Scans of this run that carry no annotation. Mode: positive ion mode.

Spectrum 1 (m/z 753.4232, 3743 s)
mass/charge & INTENSITY \\
340.040 & 9 \\
361.290 & 37 \\
362.253 & 25 \\
364.266 & 17 \\
365.225 & 15 \\
379.371 & 49 \\
389.323 & 7 \\
390.371 & 10 \\
391.364 & 4 \\
392.298 & 100 \\
393.299 & 90 \\
612.559 & 18 \\
697.703 & 8 \\
734.875 & 5 \\
735.604 & 35 \\
736.415 & 25 \\

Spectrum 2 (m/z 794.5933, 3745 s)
mass/charge & INTENSITY \\
184.024 & 100 \\
521.571 & 6 \\
523.503 & 16 \\
549.602 & 7 \\
614.647 & 5 \\
648.689 & 6 \\
653.603 & 79 \\
670.659 & 7 \\
735.575 & 29 \\
776.580 & 5 \\
777.641 & 5 \\

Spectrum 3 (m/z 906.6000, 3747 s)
mass/charge & INTENSITY \\
184.021 & 100 \\
283.164 & 6 \\
578.630 & 4 \\
581.655 & 4 \\
604.735 & 5 \\
605.689 & 15 \\
607.676 & 7 \\
624.498 & 9 \\
633.868 & 4 \\
646.617 & 15 \\
723.808 & 4 \\
765.892 & 6 \\
770.631 & 14 \\
821.611 & 16 \\
824.659 & 4 \\
846.485 & 4 \\
847.641 & 25 \\
888.974 & 8 \\
889.917 & 11 \\

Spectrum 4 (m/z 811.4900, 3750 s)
mass/charge & INTENSITY \\
184.040 & 50 \\
339.995 & 12 \\
340.975 & 7 \\
342.011 & 10 \\
417.443 & 45 \\
418.454 & 30 \\
419.422 & 37 \\
435.464 & 100 \\
436.477 & 63 \\
437.445 & 88 \\
537.525 & 5 \\
626.651 & 6 \\
627.576 & 7 \\
628.627 & 5 \\
630.646 & 25 \\
631.648 & 20 \\
648.632 & 12 \\
649.770 & 9 \\
751.545 & 38 \\
752.595 & 24 \\
793.720 & 16 \\
794.480 & 45 \\

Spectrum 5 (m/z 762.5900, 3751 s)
mass/charge & INTENSITY \\
184.022 & 100 \\
185.020 & 22 \\
186.020 & 8 \\
577.544 & 21 \\
621.623 & 11 \\
762.592 & 5 \\

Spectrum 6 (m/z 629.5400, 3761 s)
mass/charge & INTENSITY \\
267.218 & 5 \\
271.158 & 7 \\
289.213 & 7 \\
341.292 & 100 \\
342.263 & 45 \\
343.288 & 25 \\
345.263 & 24 \\

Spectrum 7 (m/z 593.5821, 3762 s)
mass/charge & INTENSITY \\
113.153 & 12 \\
127.116 & 13 \\
141.096 & 28 \\
155.135 & 26 \\
169.173 & 22 \\
183.193 & 31 \\
197.132 & 22 \\
211.266 & 22 \\
225.246 & 25 \\
239.281 & 26 \\
281.254 & 71 \\
297.227 & 34 \\
309.352 & 44 \\
310.318 & 14 \\
319.332 & 49 \\
327.292 & 15 \\
337.282 & 100 \\
481.366 & 36 \\
575.603 & 40 \\
584.917 & 72 \\
585.541 & 37 \\
593.583 & 82 \\

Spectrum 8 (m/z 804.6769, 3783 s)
mass/charge & INTENSITY \\
184.039 & 100 \\
533.503 & 5 \\
605.580 & 59 \\
619.604 & 5 \\
621.576 & 4 \\
663.676 & 10 \\
745.522 & 14 \\

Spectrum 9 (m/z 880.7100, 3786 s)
mass/charge & INTENSITY \\
184.001 & 100 \\
286.938 & 10 \\
577.565 & 5 \\
578.604 & 7 \\
579.504 & 41 \\
580.596 & 5 \\
581.487 & 15 \\
593.473 & 5 \\
594.622 & 5 \\
599.523 & 4 \\
605.651 & 22 \\
606.538 & 4 \\
607.543 & 34 \\
621.574 & 28 \\
697.873 & 5 \\
739.698 & 35 \\
793.448 & 10 \\
795.671 & 7 \\
821.700 & 33 \\
837.687 & 31 \\
862.560 & 8 \\
863.769 & 14 \\

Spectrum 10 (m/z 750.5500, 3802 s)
mass/charge & INTENSITY \\
184.026 & 8 \\
359.222 & 5 \\
361.258 & 16 \\
364.239 & 100 \\
365.204 & 8 \\
387.286 & 47 \\
390.263 & 71 \\
392.251 & 24 \\
609.567 & 14 \\
626.574 & 4 \\
707.515 & 5 \\
732.625 & 36 \\

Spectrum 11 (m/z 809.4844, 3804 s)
mass/charge & INTENSITY \\
184.029 & 31 \\
339.982 & 10 \\
417.447 & 43 \\
435.455 & 100 \\
625.517 & 7 \\
684.791 & 4 \\
749.550 & 39 \\
750.557 & 26 \\
791.814 & 5 \\
792.511 & 20 \\

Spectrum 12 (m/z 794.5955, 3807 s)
mass/charge & INTENSITY \\
184.057 & 100 \\
185.016 & 4 \\
495.520 & 7 \\
521.479 & 12 \\
523.509 & 28 \\
535.648 & 9 \\
537.522 & 6 \\
549.600 & 9 \\
551.527 & 4 \\
653.599 & 88 \\
735.582 & 29 \\
776.619 & 5 \\
777.642 & 4 \\
794.594 & 11 \\

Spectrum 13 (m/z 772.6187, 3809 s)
mass/charge & INTENSITY \\
183.991 & 100 \\
631.566 & 16 \\
729.507 & 15 \\

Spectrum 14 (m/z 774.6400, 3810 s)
mass/charge & INTENSITY \\
184.021 & 100 \\
184.909 & 5 \\
385.313 & 6 \\
390.268 & 21 \\
589.662 & 4 \\
633.612 & 17 \\
731.543 & 23 \\
732.609 & 6 \\
774.643 & 8 \\

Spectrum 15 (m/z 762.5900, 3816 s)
mass/charge & INTENSITY \\
184.021 & 100 \\
185.009 & 23 \\
186.011 & 10 \\
577.522 & 36 \\
621.590 & 6 \\

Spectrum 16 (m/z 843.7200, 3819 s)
mass/charge & INTENSITY \\
183.996 & 100 \\
459.258 & 9 \\
497.480 & 5 \\
505.240 & 19 \\
572.592 & 7 \\
658.596 & 5 \\
729.531 & 4 \\
785.530 & 6 \\
808.784 & 5 \\
825.697 & 38 \\
826.718 & 32 \\

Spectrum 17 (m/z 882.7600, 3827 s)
mass/charge & INTENSITY \\
183.996 & 8 \\
579.484 & 12 \\
580.490 & 36 \\
581.473 & 48 \\
582.510 & 11 \\
583.508 & 12 \\
605.569 & 21 \\
606.582 & 70 \\
607.578 & 100 \\
622.590 & 4 \\
865.708 & 33 \\

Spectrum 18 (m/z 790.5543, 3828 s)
mass/charge & INTENSITY \\
184.017 & 12 \\
521.492 & 7 \\
605.583 & 100 \\
649.580 & 12 \\

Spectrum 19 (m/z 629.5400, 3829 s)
mass/charge & INTENSITY \\
267.223 & 5 \\
271.227 & 9 \\
289.202 & 6 \\
341.272 & 100 \\
342.266 & 41 \\
343.286 & 25 \\
345.257 & 26 \\
611.505 & 4 \\

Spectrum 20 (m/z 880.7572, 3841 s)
mass/charge & INTENSITY \\
111.043 & 7 \\
129.054 & 4 \\
184.072 & 100 \\
455.194 & 6 \\
605.544 & 18 \\

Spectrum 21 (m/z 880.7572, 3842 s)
mass/charge & INTENSITY \\
579.471 & 54 \\
581.404 & 13 \\
605.544 & 100 \\
863.690 & 21 \\

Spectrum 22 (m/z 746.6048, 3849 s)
mass/charge & INTENSITY \\
184.008 & 100 \\
605.577 & 64 \\
703.505 & 13 \\
746.601 & 6 \\

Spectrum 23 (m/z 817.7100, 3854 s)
mass/charge & INTENSITY \\
184.014 & 100 \\
185.027 & 7 \\
235.989 & 5 \\
287.239 & 5 \\
495.424 & 33 \\
496.449 & 59 \\
543.538 & 4 \\
544.483 & 7 \\
549.509 & 17 \\
550.491 & 39 \\
571.545 & 4 \\
572.480 & 12 \\
600.518 & 7 \\
632.567 & 12 \\
676.649 & 8 \\
703.600 & 5 \\
758.616 & 7 \\
759.642 & 9 \\
782.806 & 5 \\
799.690 & 12 \\
800.684 & 49 \\

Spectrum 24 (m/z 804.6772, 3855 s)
mass/charge & INTENSITY \\
184.008 & 100 \\
420.290 & 6 \\
519.494 & 5 \\
522.497 & 6 \\
533.488 & 22 \\
535.530 & 6 \\
547.482 & 16 \\
559.463 & 4 \\
561.505 & 7 \\
575.523 & 4 \\
605.566 & 98 \\
619.674 & 7 \\
621.584 & 6 \\
663.657 & 7 \\
745.499 & 28 \\
746.489 & 10 \\
786.664 & 9 \\
787.670 & 11 \\
804.689 & 6 \\

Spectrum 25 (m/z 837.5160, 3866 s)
mass/charge & INTENSITY \\
339.966 & 8 \\
445.458 & 51 \\
463.460 & 100 \\
652.677 & 4 \\
778.715 & 4 \\
820.357 & 13 \\

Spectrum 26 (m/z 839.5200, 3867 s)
mass/charge & INTENSITY \\
184.116 & 7 \\
340.034 & 13 \\
342.063 & 9 \\
445.467 & 45 \\
446.469 & 33 \\
447.546 & 48 \\
463.460 & 90 \\
464.473 & 62 \\
465.476 & 100 \\
563.581 & 8 \\
564.617 & 19 \\
566.561 & 6 \\
653.675 & 6 \\
654.588 & 52 \\
658.711 & 11 \\
659.667 & 9 \\
676.704 & 6 \\
754.686 & 5 \\
779.636 & 29 \\
780.657 & 37 \\
821.808 & 14 \\
822.649 & 33 \\

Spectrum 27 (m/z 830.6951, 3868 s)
mass/charge & INTENSITY \\
184.006 & 100 \\
549.513 & 20 \\
559.507 & 6 \\
573.435 & 4 \\
668.685 & 8 \\
689.670 & 84 \\
771.510 & 12 \\
813.737 & 13 \\

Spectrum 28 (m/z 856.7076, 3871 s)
mass/charge & INTENSITY \\
184.052 & 100 \\
509.536 & 6 \\
510.458 & 7 \\
511.493 & 5 \\
535.546 & 5 \\
537.606 & 4 \\
561.608 & 6 \\
571.573 & 5 \\
575.545 & 19 \\
580.624 & 4 \\
581.625 & 7 \\
585.587 & 6 \\
599.545 & 8 \\
715.790 & 8 \\
769.517 & 10 \\
770.546 & 4 \\
797.555 & 14 \\
821.792 & 5 \\
838.677 & 5 \\
839.829 & 39 \\

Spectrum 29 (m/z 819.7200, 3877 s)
mass/charge & INTENSITY \\
184.038 & 9 \\
519.454 & 19 \\
520.473 & 33 \\
521.498 & 23 \\
522.498 & 35 \\
547.508 & 51 \\
548.518 & 100 \\
550.492 & 6 \\
563.568 & 6 \\
573.549 & 16 \\
574.512 & 38 \\
575.553 & 11 \\
576.534 & 26 \\
601.579 & 8 \\
602.566 & 21 \\
634.622 & 6 \\
784.721 & 7 \\
801.851 & 4 \\
802.736 & 63 \\

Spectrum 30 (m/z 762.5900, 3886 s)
mass/charge & INTENSITY \\
184.015 & 100 \\
184.986 & 27 \\
186.014 & 9 \\
577.526 & 32 \\
621.564 & 4 \\

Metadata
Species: Homo sapiens
MS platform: LTQ Orbitrap Velos
Preparation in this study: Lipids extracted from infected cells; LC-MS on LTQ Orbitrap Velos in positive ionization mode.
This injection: dose: MOI 5; time: 12 h post-infection; strain: 2B4; method: lipidomics, positive ionization, LTQ Orbitrap Velos; treatment: icSARS-CoV delta ORF6 mutant infection; material: cells
Study: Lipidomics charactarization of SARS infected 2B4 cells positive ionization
